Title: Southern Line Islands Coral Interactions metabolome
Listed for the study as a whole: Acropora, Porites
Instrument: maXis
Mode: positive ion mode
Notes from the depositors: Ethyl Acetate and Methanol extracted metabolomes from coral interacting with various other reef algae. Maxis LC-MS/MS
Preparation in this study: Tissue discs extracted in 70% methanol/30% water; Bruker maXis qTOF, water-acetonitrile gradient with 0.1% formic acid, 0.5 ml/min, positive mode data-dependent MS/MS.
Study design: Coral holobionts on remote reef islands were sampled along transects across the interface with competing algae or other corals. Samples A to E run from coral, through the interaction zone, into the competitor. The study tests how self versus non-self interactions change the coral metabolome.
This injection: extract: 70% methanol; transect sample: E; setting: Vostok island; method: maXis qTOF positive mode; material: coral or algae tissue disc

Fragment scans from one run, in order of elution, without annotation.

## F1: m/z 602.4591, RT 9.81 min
125.1312 [38]
156.0994 [37]
175.1385 [47]
179.0693 [35]
181.0805 [50]
204.9436 [40]
207.0633 [59]
209.0644 [40]
218.8753 [45]
225.0735 [91]
226.0803 [43]
226.9501 [67]
233.1767 [41]
281.1384 [80]
289.2523 [39]
330.2462 [46]
332.1914 [36]
347.1534 [42]
355.2249 [38]
389.2704 [35]
395.2307 [41]
418.3796 [49]
433.2553 [55]
447.3882 [38]
457.4107 [38]
461.3376 [38]
481.9462 [38]
488.2992 [48]
504.4122 [49]
534.2778 [37]
539.4811 [38]
542.7672 [45]
545.3634 [47]
589.1225 [36]
599.4651 [82]
600.4200 [100]

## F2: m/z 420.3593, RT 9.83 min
109.1023 [68]
122.0545 [64]
131.0829 [91]
147.0174 [76]
154.9950 [100]
169.0320 [100]
181.0888 [69]
184.9825 [68]
200.9574 [75]
216.9190 [83]
218.9199 [59]
219.0789 [76]
222.1238 [68]
226.9494 [80]
235.1296 [68]
252.1236 [80]
263.0867 [61]
263.1319 [64]
275.1243 [68]
280.1686 [73]
280.3219 [76]
292.2224 [76]
322.1765 [66]
329.1842 [73]
333.1833 [66]
334.2993 [71]
348.1746 [76]
351.1782 [61]
357.2014 [63]
359.1942 [69]
360.3209 [73]
371.2325 [63]
395.2313 [73]
417.2638 [61]
417.3102 [83]
418.2012 [73]

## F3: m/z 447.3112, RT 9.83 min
107.9681 [28]
124.0850 [23]
125.0958 [28]
149.1342 [24]
167.1688 [22]
188.9860 [24]
223.0949 [26]
226.9460 [21]
234.1083 [23]
241.0074 [23]
253.1138 [26]
253.1344 [21]
259.0283 [25]
259.8169 [28]
263.1222 [25]
269.0996 [33]
273.1306 [21]
275.1408 [25]
283.1482 [22]
296.1688 [21]
303.2393 [31]
303.2913 [22]
317.2049 [22]
322.7269 [22]
359.2658 [25]
385.2172 [21]
385.8777 [24]
389.2083 [24]
389.2962 [33]
403.3926 [21]
445.2025 [33]
445.2539 [37]
445.2855 [30]
445.3219 [62]
445.3617 [100]
445.4110 [26]

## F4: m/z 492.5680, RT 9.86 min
95.0862 [39]
113.1366 [18]
115.0756 [16]
121.0593 [16]
133.0980 [20]
158.9672 [16]
164.0794 [19]
165.0556 [20]
188.1084 [16]
207.1378 [20]
221.1544 [16]
225.1146 [16]
225.9665 [17]
242.2796 [66]
243.2865 [17]
251.1191 [19]
254.9882 [17]
273.0281 [19]
280.1115 [16]
287.1169 [16]
293.7617 [17]
301.0971 [22]
357.1857 [21]
361.2296 [16]
364.2205 [17]
391.2442 [16]
417.2097 [17]
430.2568 [16]
434.2501 [16]
467.2602 [29]
478.5309 [17]
489.3047 [20]
490.1737 [19]
490.3994 [16]
490.4706 [19]
490.5376 [100]

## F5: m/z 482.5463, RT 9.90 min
95.0851 [7]
139.0766 [4]
140.9607 [4]
203.2037 [4]
226.2489 [7]
226.2720 [6]
227.2521 [4]
237.2154 [4]
239.1845 [5]
254.2818 [19]
255.2921 [8]
256.2706 [5]
258.2823 [8]
286.3068 [7]
362.2444 [5]
464.5149 [16]
466.5272 [6]
478.8172 [5]
480.5479 [100]

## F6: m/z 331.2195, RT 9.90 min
109.1022 [42]
122.1107 [85]
123.0428 [29]
165.0881 [79]
203.1016 [77]
218.8637 [60]
228.1381 [75]
229.0981 [52]
240.2600 [63]
257.2308 [60]
261.1111 [100]
263.1381 [85]
273.1336 [69]
288.9243 [85]
290.3300 [35]
291.0121 [31]
309.0793 [71]
316.2553 [71]
326.2006 [60]
329.1658 [69]
329.2056 [52]

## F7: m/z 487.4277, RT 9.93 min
111.1152 [22]
122.0355 [28]
123.0932 [20]
131.9017 [21]
158.9669 [34]
161.0263 [28]
161.1374 [27]
163.0684 [25]
165.0544 [23]
215.1424 [24]
216.9298 [23]
223.0910 [24]
263.1147 [21]
263.1954 [22]
319.1883 [26]
323.1691 [22]
383.2650 [25]
397.1869 [22]
399.1568 [22]
402.1887 [28]
402.3084 [31]
419.3130 [27]
427.3584 [21]
431.2307 [20]
431.2733 [24]
443.2375 [24]
445.3673 [21]
468.9042 [22]
484.2680 [20]
484.5301 [21]
484.5467 [36]
485.2538 [28]
485.3664 [100]
485.3968 [76]

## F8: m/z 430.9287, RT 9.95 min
90.8988 [30]
90.9746 [25]
91.0868 [23]
121.0566 [24]
123.0466 [25]
123.1128 [23]
137.1345 [27]
153.1240 [22]
158.8135 [33]
158.9604 [100]
164.9236 [29]
173.1285 [24]
183.0967 [54]
191.0591 [26]
226.9444 [39]
235.0885 [30]
273.1388 [23]
277.1691 [23]
290.1725 [31]
291.2823 [22]
305.0494 [24]
311.2948 [33]
314.1829 [25]
317.1782 [27]
319.1912 [46]
329.1714 [23]
361.1638 [29]
361.2205 [22]
363.1523 [27]
363.2471 [22]
373.3039 [24]
374.2698 [27]
375.2099 [25]
387.2725 [30]
415.2691 [25]
429.3148 [28]

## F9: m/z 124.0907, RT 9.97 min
102.8871 [8]
106.0632 [100]
107.0708 [71]
108.0872 [27]
122.0813 [25]

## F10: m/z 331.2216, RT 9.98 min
119.0849 [82]
123.1171 [71]
133.0995 [33]
144.0844 [49]
148.1091 [84]
149.1258 [88]
152.1132 [96]
154.0611 [37]
174.9716 [67]
185.1111 [71]
198.1078 [63]
226.0700 [82]
227.0526 [57]
229.1177 [69]
261.1384 [82]
273.1746 [67]
274.1656 [67]
280.9433 [100]
313.1532 [27]
316.2568 [53]
329.2021 [94]

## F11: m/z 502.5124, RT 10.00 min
107.0473 [34]
123.0403 [41]
136.0694 [30]
179.1809 [38]
193.0815 [29]
216.9183 [30]
219.1342 [31]
227.9542 [31]
232.9122 [51]
233.0611 [33]
235.1166 [33]
251.0904 [31]
252.8768 [34]
257.1409 [34]
263.1342 [33]
279.1924 [36]
280.2543 [32]
291.2337 [31]
335.2050 [35]
371.1737 [31]
373.2242 [32]
376.2604 [49]
376.3260 [32]
435.3950 [29]
482.3020 [29]
499.3327 [34]
500.2504 [35]
500.3384 [33]
500.3711 [46]
500.5157 [100]

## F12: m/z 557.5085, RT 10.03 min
125.0204 [30]
158.9619 [44]
165.0911 [34]
179.1045 [29]
184.9801 [32]
205.1895 [36]
216.9197 [29]
226.9480 [100]
227.9584 [32]
246.1082 [41]
255.2764 [30]
275.1346 [41]
309.2411 [31]
319.1759 [32]
337.1481 [30]
340.3505 [33]
347.1360 [29]
347.2510 [29]
353.1619 [29]
354.3751 [46]
361.2687 [43]
448.2616 [31]
455.3479 [51]
484.2664 [32]
490.4884 [33]
497.3180 [35]
499.2774 [32]
532.6798 [31]
554.3735 [32]
554.4115 [50]
554.4465 [38]
554.5032 [30]
555.3279 [47]
555.3917 [47]
555.4386 [70]
555.4815 [84]

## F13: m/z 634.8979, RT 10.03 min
133.0617 [9]
158.9654 [23]
163.0744 [12]
163.1304 [10]
175.1523 [9]
177.1679 [10]
181.1614 [11]
197.1219 [11]
218.2758 [9]
226.8748 [13]
226.9507 [100]
267.1185 [10]
269.1849 [10]
282.3224 [9]
284.8997 [9]
291.1555 [10]
295.2042 [9]
303.1566 [9]
336.2534 [9]
360.9047 [9]
373.3337 [11]
391.3047 [9]
401.2535 [9]
409.2308 [10]
466.5323 [15]
513.4319 [10]
519.4775 [9]
541.4668 [9]
541.4992 [9]
567.2632 [12]
574.3390 [10]
600.9906 [11]
610.0929 [10]
630.5286 [9]
631.5259 [14]
632.7346 [10]

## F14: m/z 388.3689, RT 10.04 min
119.0858 [78]
123.1158 [73]
124.0872 [73]
134.0575 [80]
135.0780 [60]
149.0297 [100]
158.1155 [82]
159.1106 [84]
167.0042 [60]
184.8851 [65]
184.9771 [85]
185.1314 [80]
189.0845 [80]
203.1443 [67]
219.0992 [73]
245.1065 [64]
245.1595 [75]
247.0986 [62]
249.0988 [93]
253.1391 [67]
260.2245 [64]
263.1222 [62]
276.1619 [75]
287.1613 [78]
290.2761 [75]
301.1599 [78]
320.1505 [58]
321.1342 [78]
322.6768 [62]
328.1703 [62]
332.1993 [64]
333.2013 [64]
367.3808 [89]
371.2287 [60]
373.3101 [64]
386.2571 [67]

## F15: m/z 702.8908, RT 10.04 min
68.0910 [16]
109.9251 [14]
157.0935 [14]
158.9640 [14]
179.1069 [15]
185.1125 [16]
226.9506 [100]
235.1302 [15]
239.0924 [15]
273.0352 [17]
273.8976 [14]
277.1352 [15]
291.2297 [16]
294.9294 [27]
308.2194 [16]
337.0928 [15]
340.3511 [23]
347.3016 [15]
361.2773 [15]
362.9262 [67]
366.3692 [26]
378.2603 [17]
409.7699 [17]
411.0359 [15]
430.9132 [31]
458.3422 [14]
466.5344 [25]
475.3717 [15]
581.2466 [14]
615.5145 [18]
640.6285 [14]
641.5860 [14]
699.4026 [17]
699.5464 [39]
699.9565 [15]
700.5351 [32]

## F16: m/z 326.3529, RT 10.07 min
96.0875 [52]
98.0921 [72]
107.0890 [65]
109.1004 [68]
112.1117 [100]
119.0924 [58]
121.0991 [68]
133.0708 [72]
135.0782 [54]
140.0056 [66]
151.0363 [74]
157.1012 [78]
173.1324 [37]
178.1229 [60]
183.0119 [51]
183.0550 [62]
186.2192 [60]
190.1647 [37]
200.0304 [42]
211.0613 [68]
212.1096 [45]
255.1607 [45]
256.2651 [29]
257.2634 [51]
270.2850 [65]
271.2756 [48]
280.2956 [28]
283.1252 [49]
291.1520 [57]
308.3330 [37]
315.1598 [57]

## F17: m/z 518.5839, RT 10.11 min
121.0985 [51]
123.0910 [47]
153.0480 [47]
158.9655 [70]
177.0885 [47]
205.0743 [44]
240.2624 [42]
262.1149 [51]
270.3150 [82]
271.3134 [53]
277.1706 [43]
323.1441 [42]
359.2607 [52]
371.1620 [52]
373.2433 [49]
385.1885 [74]
389.2343 [44]
391.3222 [46]
392.2441 [45]
403.3203 [44]
415.3188 [89]
432.3580 [61]
454.9421 [46]
459.3577 [51]
463.2624 [47]
467.8059 [44]
499.3729 [42]
515.3708 [76]
515.4281 [100]
516.4280 [70]
516.5460 [55]

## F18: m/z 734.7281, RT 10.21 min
123.1154 [12]
130.1567 [11]
158.9619 [13]
212.0592 [15]
218.1219 [13]
226.9518 [22]
239.1225 [12]
242.9294 [11]
244.9220 [14]
252.8693 [12]
260.8888 [14]
261.1300 [12]
305.1025 [11]
327.0021 [12]
362.9222 [12]
431.3305 [13]
452.2662 [11]
458.3280 [12]
463.8970 [13]
474.3943 [12]
480.5212 [31]
480.5414 [31]
491.3726 [12]
494.5664 [100]
495.5669 [39]
496.5757 [20]
508.5460 [12]
558.4869 [13]
566.8924 [13]
583.9111 [12]
614.6439 [12]
621.3632 [14]
663.6046 [12]
670.6475 [17]
730.4959 [13]
732.5496 [15]

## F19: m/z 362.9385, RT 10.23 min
107.0867 [18]
111.0001 [16]
123.0384 [22]
125.9230 [21]
137.0513 [17]
158.9620 [75]
167.0708 [19]
189.1883 [15]
191.1150 [19]
193.0789 [16]
197.0795 [18]
207.1035 [21]
215.1459 [21]
221.1132 [18]
222.1176 [22]
226.9505 [46]
233.0782 [20]
235.1019 [21]
235.1385 [19]
246.1325 [21]
261.1529 [19]
289.1442 [17]
299.2007 [27]
302.1551 [17]
302.2100 [16]
303.1558 [19]
305.1691 [25]
305.2203 [22]
329.1080 [15]
345.1946 [20]
360.1865 [21]
360.3603 [36]
360.7193 [15]
361.1603 [18]
361.2234 [61]
361.2719 [100]

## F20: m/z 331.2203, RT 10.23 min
117.0677 [91]
135.1172 [65]
147.1161 [61]
156.1020 [23]
157.9401 [37]
165.0881 [70]
203.1100 [58]
217.1328 [61]
235.1995 [26]
246.1075 [100]
252.7716 [60]
255.1187 [56]
263.1187 [60]
267.0885 [37]
269.2658 [63]
275.1768 [93]
325.9418 [16]
329.1513 [65]
329.1865 [88]

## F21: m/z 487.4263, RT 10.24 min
107.0805 [62]
148.9372 [67]
205.0834 [55]
217.0800 [58]
220.1376 [64]
227.2160 [53]
235.1354 [60]
263.1606 [56]
273.1270 [58]
275.1900 [78]
293.1789 [64]
294.0520 [60]
312.2928 [53]
313.7224 [62]
329.2163 [60]
334.3062 [52]
352.4097 [56]
357.3176 [53]
363.2072 [64]
363.2906 [53]
389.2235 [55]
401.3283 [59]
402.3495 [55]
419.1760 [71]
421.7575 [62]
427.3569 [89]
428.3230 [74]
431.3561 [52]
441.4178 [62]
465.8332 [53]
470.3984 [59]
484.3570 [53]
484.5532 [71]
485.2894 [58]
485.3946 [100]
485.4817 [77]

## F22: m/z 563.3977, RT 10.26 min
137.0531 [9]
144.9653 [9]
158.9588 [32]
166.1299 [10]
167.0625 [10]
175.9475 [10]
207.8137 [9]
220.9318 [10]
226.9494 [100]
227.9488 [10]
235.1284 [9]
247.2163 [9]
256.2730 [10]
265.1361 [9]
268.3185 [11]
282.3027 [9]
294.1362 [9]
306.1945 [9]
310.3215 [10]
320.1738 [9]
349.2395 [10]
389.3398 [9]
435.2530 [9]
472.3667 [13]
473.4294 [9]
487.2374 [10]
487.4571 [11]
490.3000 [11]
497.3458 [9]
505.4705 [9]
510.5500 [10]
520.5701 [17]
560.4637 [14]
561.3300 [18]
561.4229 [10]
561.4771 [14]

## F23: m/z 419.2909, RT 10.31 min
125.0986 [49]
127.0373 [49]
127.0630 [36]
141.0961 [44]
150.0891 [38]
159.1213 [53]
164.1135 [36]
175.0316 [36]
179.1395 [34]
191.0582 [31]
195.0961 [37]
216.9257 [44]
218.0822 [41]
277.2059 [36]
291.2275 [33]
293.1754 [40]
305.1672 [33]
316.1649 [36]
321.1325 [42]
321.2067 [40]
329.2072 [37]
331.2145 [47]
337.2330 [49]
346.1696 [37]
347.2296 [36]
351.1646 [42]
355.2194 [34]
359.2542 [40]
363.1812 [38]
379.2147 [38]
394.1613 [37]
399.2872 [58]
417.2410 [100]
417.2882 [90]
417.3352 [45]
417.3662 [34]

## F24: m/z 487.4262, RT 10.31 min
113.1351 [41]
131.0811 [42]
147.1169 [50]
158.9593 [46]
159.1163 [47]
196.1010 [46]
203.0572 [40]
216.9210 [100]
217.0782 [42]
257.1459 [41]
259.2952 [44]
261.1607 [53]
263.1136 [48]
273.0856 [46]
273.1646 [58]
275.1584 [41]
281.0432 [50]
300.1015 [41]
305.1776 [44]
311.1488 [42]
321.2202 [45]
332.3167 [42]
349.1980 [44]
375.2715 [42]
377.2637 [54]
390.3336 [46]
403.2304 [43]
403.3383 [49]
417.1656 [48]
421.2612 [45]
427.3487 [45]
429.2567 [41]
441.3113 [43]
484.5446 [57]
485.3605 [80]
485.3926 [63]

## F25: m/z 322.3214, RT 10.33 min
103.9520 [40]
110.0560 [100]
111.9306 [33]
112.0717 [28]
119.0873 [46]
121.0611 [34]
123.0357 [47]
123.0754 [34]
124.0844 [33]
153.0872 [36]
178.9967 [38]
187.1154 [57]
211.1524 [35]
221.2336 [52]
222.1583 [34]
222.1850 [33]
243.8728 [54]
245.1426 [45]
248.9467 [9]
250.1069 [26]
252.1349 [39]
254.1299 [23]
263.1596 [31]
265.1361 [27]
274.2520 [36]
284.2094 [48]
294.3205 [52]
303.1476 [33]
320.1025 [31]

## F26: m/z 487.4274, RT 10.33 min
104.9916 [39]
135.1098 [29]
153.0453 [32]
158.9642 [60]
216.9213 [29]
217.0439 [31]
227.1071 [29]
231.1170 [38]
233.1245 [29]
261.1100 [31]
271.1853 [34]
276.1505 [37]
283.0931 [33]
289.0550 [37]
291.1671 [28]
305.1192 [27]
307.1460 [35]
309.0969 [33]
314.3702 [30]
322.3320 [33]
331.1282 [33]
359.2149 [28]
375.3259 [29]
377.1945 [28]
403.3049 [29]
408.4512 [38]
429.2535 [28]
430.2967 [28]
441.1401 [35]
473.1802 [34]
473.4443 [30]
484.5167 [38]
485.2798 [38]
485.3305 [51]
485.3954 [100]
485.7710 [28]

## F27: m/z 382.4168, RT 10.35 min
71.9610 [13]
98.0932 [13]
107.9696 [11]
108.0813 [11]
109.0914 [15]
112.1055 [11]
123.0423 [13]
135.1167 [13]
145.0996 [10]
153.1193 [13]
158.1516 [100]
159.1626 [30]
160.1610 [12]
172.0175 [12]
181.0752 [12]
183.0673 [12]
193.2002 [8]
223.0938 [11]
233.1124 [9]
247.0536 [11]
251.0806 [8]
253.1411 [10]
259.1552 [16]
265.0811 [9]
282.3072 [11]
293.1404 [9]
295.1578 [11]
307.1043 [14]
311.3041 [13]
317.2283 [11]
342.2193 [10]
343.1035 [10]
345.1823 [11]
363.3273 [8]
380.3285 [17]
380.3951 [9]

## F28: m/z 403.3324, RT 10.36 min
128.8835 [73]
142.9403 [55]
143.0855 [62]
150.0854 [69]
158.1197 [69]
162.0634 [75]
177.0873 [69]
181.1255 [72]
188.9824 [81]
194.0033 [62]
213.1093 [62]
218.2156 [64]
247.0942 [61]
249.0002 [52]
262.1501 [52]
271.1330 [53]
274.1038 [66]
277.1472 [66]
282.1564 [66]
283.2507 [62]
292.1564 [70]
293.2597 [67]
303.2275 [56]
307.1531 [55]
334.1923 [58]
339.1517 [59]
345.1614 [100]
347.1561 [58]
347.1821 [67]
347.2527 [53]
359.1963 [67]
375.9974 [59]
386.2436 [58]
387.2065 [55]
387.2533 [77]
387.3631 [75]

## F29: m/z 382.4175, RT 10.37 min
98.0938 [5]
123.0432 [5]
123.1337 [5]
127.1480 [5]
135.1175 [5]
137.0540 [5]
140.1399 [8]
144.1908 [6]
151.1342 [5]
158.1207 [5]
158.1542 [100]
159.1573 [10]
160.1696 [5]
161.0423 [6]
172.1680 [11]
173.1665 [7]
176.1573 [5]
178.9873 [5]
186.1840 [5]
187.1248 [5]
193.0825 [5]
196.2036 [5]
200.2050 [6]
213.1600 [5]
238.1182 [6]
251.1358 [5]
253.1427 [5]
257.1423 [6]
272.2961 [6]
280.1690 [5]
285.3500 [5]
294.3157 [5]
315.2146 [5]
317.1664 [5]
380.2871 [5]
380.4124 [5]

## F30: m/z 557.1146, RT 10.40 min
123.0405 [35]
123.1187 [37]
135.1171 [31]
137.0954 [32]
143.1097 [38]
151.1459 [32]
165.0558 [39]
169.0860 [32]
195.0977 [31]
205.1289 [37]
207.1005 [31]
209.1478 [34]
216.9229 [44]
218.9136 [33]
226.9507 [88]
249.0009 [34]
251.1286 [32]
254.2897 [31]
262.0831 [35]
282.3192 [34]
283.1209 [31]
328.3103 [33]
343.1893 [33]
351.1887 [31]
357.1481 [38]
409.2374 [31]
443.2384 [31]
457.3617 [31]
493.2720 [34]
499.4511 [42]
541.3630 [37]
554.2482 [36]
554.4556 [50]
554.8785 [32]
555.3942 [59]
555.4764 [100]

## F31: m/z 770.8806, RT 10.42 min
90.9771 [14]
95.0871 [15]
158.9624 [16]
174.0866 [18]
174.9333 [15]
184.0701 [24]
193.1235 [18]
226.9513 [100]
250.9081 [16]
266.1461 [17]
291.9398 [14]
294.9384 [38]
295.1521 [16]
321.2765 [18]
352.2416 [15]
362.9240 [81]
362.9608 [14]
409.2981 [18]
430.9130 [61]
432.9822 [15]
433.2266 [14]
488.3119 [14]
494.5656 [35]
495.5598 [28]
498.8803 [20]
566.9014 [19]
599.5846 [18]
616.5117 [14]
659.1526 [18]
704.3597 [15]
708.3641 [15]
709.1801 [16]
767.6808 [22]
767.7509 [16]
768.5148 [21]
768.7137 [21]

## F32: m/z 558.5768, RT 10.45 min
111.1091 [49]
135.1194 [43]
150.9282 [44]
158.9626 [62]
193.0810 [56]
216.9178 [48]
220.1344 [52]
226.9503 [49]
282.3177 [49]
286.3118 [42]
293.1719 [44]
293.9869 [44]
298.2236 [43]
317.1618 [42]
323.1519 [42]
327.1608 [45]
331.1583 [41]
335.1326 [44]
347.2053 [41]
426.2409 [44]
429.1469 [49]
465.1801 [42]
486.3079 [42]
495.3141 [54]
499.3620 [44]
499.4570 [60]
502.3109 [45]
502.3579 [41]
517.2026 [48]
525.3031 [41]
525.3943 [42]
525.8689 [42]
542.4257 [42]
555.3452 [50]
555.4526 [47]
556.4678 [100]

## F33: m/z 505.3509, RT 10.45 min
109.0959 [25]
121.1053 [25]
122.0952 [25]
164.9397 [30]
181.0844 [26]
188.0401 [27]
207.0919 [26]
219.2170 [35]
235.1353 [30]
256.2632 [51]
267.1826 [27]
282.2708 [31]
282.3143 [26]
289.1101 [27]
298.3061 [25]
331.1655 [25]
333.1933 [25]
347.2572 [26]
359.2549 [25]
371.1616 [30]
374.3291 [32]
392.3394 [28]
393.2230 [26]
412.0688 [25]
419.3572 [28]
442.3882 [25]
443.3234 [35]
447.2090 [27]
457.2879 [45]
457.3804 [27]
487.1818 [25]
493.7761 [31]
502.4784 [29]
503.3246 [49]
503.3634 [68]
503.3986 [100]

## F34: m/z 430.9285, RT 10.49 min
132.9907 [9]
133.0866 [9]
137.1049 [8]
157.0883 [12]
158.9633 [97]
164.1025 [9]
190.0929 [8]
226.9055 [9]
226.9511 [100]
227.9511 [10]
236.1223 [9]
241.1092 [11]
247.1703 [9]
273.8512 [9]
293.1721 [8]
297.1284 [8]
304.9675 [8]
305.1379 [8]
319.1813 [16]
361.2035 [8]
361.2715 [14]
363.2983 [8]
373.2822 [9]
385.1500 [8]
389.2864 [8]
411.2292 [17]
428.4755 [8]
429.1464 [8]
429.2227 [29]
429.2731 [9]
429.2998 [22]
429.3265 [29]

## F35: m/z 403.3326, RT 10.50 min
95.0813 [56]
120.0825 [56]
123.0781 [58]
132.9833 [59]
147.0462 [56]
158.9649 [69]
165.0856 [56]
177.0880 [69]
179.1040 [66]
180.1043 [78]
185.8849 [69]
190.0792 [61]
198.9944 [69]
205.1592 [61]
209.0847 [58]
215.1284 [64]
247.1265 [56]
249.1111 [58]
249.1488 [63]
261.1144 [69]
262.1188 [84]
263.1898 [66]
283.2585 [80]
292.2323 [70]
299.1320 [97]
301.1284 [63]
303.1870 [58]
313.1975 [75]
331.2095 [92]
343.1898 [59]
345.1924 [69]
347.1945 [100]
359.1989 [58]
389.2747 [64]
401.1557 [63]
401.2325 [59]

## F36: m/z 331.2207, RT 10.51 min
128.9557 [30]
177.0316 [73]
184.1082 [84]
192.1061 [70]
197.1178 [89]
201.1256 [100]
215.1187 [91]
240.2651 [98]
275.1657 [57]
285.1396 [77]
303.1961 [30]
329.1887 [98]
329.3017 [59]

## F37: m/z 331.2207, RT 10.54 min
109.0644 [72]
111.0816 [16]
140.1155 [48]
154.9993 [54]
157.1003 [34]
169.0908 [100]
171.0114 [18]
175.0722 [15]
177.0953 [44]
184.8870 [38]
206.0902 [70]
217.1262 [35]
218.0422 [34]
273.0866 [56]
273.1393 [39]
275.1561 [40]
315.1473 [41]
329.1539 [12]
329.1900 [49]

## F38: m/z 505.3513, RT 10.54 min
71.9408 [28]
96.9219 [26]
155.0910 [32]
158.9636 [29]
164.9214 [26]
195.0583 [26]
196.1272 [26]
219.0898 [28]
231.0960 [42]
231.1535 [32]
239.1006 [34]
240.2623 [27]
248.0997 [32]
250.7465 [26]
253.0715 [27]
267.1202 [32]
277.1370 [26]
280.2996 [32]
284.2878 [50]
291.1605 [30]
291.2251 [46]
299.1103 [26]
371.1657 [38]
391.2137 [26]
409.2686 [32]
417.3370 [30]
442.3479 [29]
443.3463 [52]
454.2162 [27]
457.2786 [33]
502.4280 [32]
503.2830 [56]
503.3277 [64]
503.3610 [43]
503.4054 [100]
503.5207 [36]

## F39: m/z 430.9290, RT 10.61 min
90.9772 [14]
127.0759 [17]
132.1058 [13]
151.0972 [16]
158.9635 [100]
159.9666 [18]
179.1095 [14]
181.0780 [13]
189.0954 [13]
193.0793 [13]
200.1511 [20]
211.1361 [14]
226.9522 [23]
227.0303 [14]
228.9627 [13]
235.0654 [15]
235.0929 [14]
237.2340 [13]
243.1565 [17]
245.0722 [15]
268.0296 [15]
277.0688 [14]
289.1512 [15]
294.1717 [13]
305.2424 [13]
319.1824 [14]
330.3046 [14]
331.2240 [15]
345.2762 [15]
362.1803 [14]
365.2397 [14]
367.1479 [13]
373.2369 [14]
375.2121 [13]
418.7019 [14]
429.2159 [25]

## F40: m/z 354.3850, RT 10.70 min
96.0882 [29]
97.0881 [22]
98.0978 [24]
102.0924 [31]
103.9568 [22]
107.0870 [24]
109.0630 [24]
112.1133 [24]
113.1137 [24]
116.1096 [49]
129.9712 [26]
135.1129 [25]
140.1452 [27]
149.1344 [24]
159.1134 [29]
165.0783 [31]
188.1172 [25]
195.1040 [31]
200.0136 [31]
205.0869 [24]
223.1547 [32]
259.2850 [25]
266.2882 [30]
280.2924 [22]
284.2945 [100]
285.2929 [27]
287.1752 [22]
289.1450 [28]
294.3225 [22]
298.3096 [21]
299.3121 [24]
300.3181 [26]
314.1889 [26]
333.2999 [26]
336.3628 [30]
337.3610 [44]
